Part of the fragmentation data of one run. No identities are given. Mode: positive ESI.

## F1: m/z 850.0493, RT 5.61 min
Mz: [179.053, 330.799, 383.135, 451.966, 563.970, 667.919, 719.799, 776.431, 805.918, 808.002]
abundance: [322, 355, 335, 361, 401, 375, 401, 394, 486, 999]

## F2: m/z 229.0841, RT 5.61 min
Mz: [95.085, 96.092, 105.033, 146.054, 172.098, 204.945, 205.991, 211.206, 227.064, 229.081]
abundance: [999, 982, 796, 762, 830, 813, 677, 796, 948, 694]

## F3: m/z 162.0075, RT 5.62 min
Mz: [84.962, 95.061, 99.045, 105.031, 117.986, 139.981, 144.004, 144.994, 153.056, 157.950]
abundance: [782, 695, 652, 521, 796, 869, 739, 594, 840, 999]

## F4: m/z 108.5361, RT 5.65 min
Mz: [76.175, 87.007, 89.506, 96.012, 96.513, 97.517, 97.993, 98.511]
abundance: [49, 558, 411, 637, 627, 519, 392, 999]

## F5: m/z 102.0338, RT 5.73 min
Mz: [79.017, 84.960, 84.975, 88.023, 97.027]
abundance: [310, 279, 217, 999, 397]

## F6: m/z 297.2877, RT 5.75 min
Mz: [184.199, 211.103, 221.225, 238.973, 239.235, 254.277, 257.248, 276.160, 287.943, 297.288]
abundance: [122, 198, 165, 189, 143, 137, 140, 180, 134, 999]

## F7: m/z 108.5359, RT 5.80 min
Mz: [87.004]
abundance: [999]

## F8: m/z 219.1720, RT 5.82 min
Mz: [97.997, 138.943, 151.001, 154.937, 163.113, 182.090, 195.051, 197.005, 208.940, 219.174]
abundance: [411, 426, 309, 382, 301, 404, 264, 455, 441, 999]

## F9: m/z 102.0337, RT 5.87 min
Mz: [79.018, 79.081, 81.937, 84.957, 86.121, 88.023, 91.026, 95.030, 97.028, 100.037]
abundance: [173, 69, 25, 57, 55, 999, 90, 79, 164, 95]

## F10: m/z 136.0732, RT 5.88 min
Mz: [93.949, 94.934, 97.994, 106.966, 109.072, 113.964, 115.053, 117.053, 123.004, 136.074]
abundance: [101, 64, 150, 101, 183, 206, 251, 146, 19, 999]

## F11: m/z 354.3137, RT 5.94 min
Mz: [100.065, 159.985, 164.959, 172.884, 177.121, 313.137, 331.301, 332.322, 333.374, 354.318]
abundance: [453, 437, 421, 453, 460, 406, 999, 429, 406, 593]

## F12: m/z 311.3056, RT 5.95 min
Mz: [128.954, 193.124, 210.853, 230.884, 248.281, 250.265, 267.137, 295.281, 306.099, 311.303]
abundance: [279, 261, 232, 285, 331, 296, 302, 343, 261, 999]

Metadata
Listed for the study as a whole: Homo sapiens, environmental samples
MS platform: maXis
Preparation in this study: Skin swabs extracted; C18 reversed-phase LC-MS/MS, positive mode, maXis qTOF.
Material: hand wipe
Method: C18 reversed-phase, positive mode, maXis
Title: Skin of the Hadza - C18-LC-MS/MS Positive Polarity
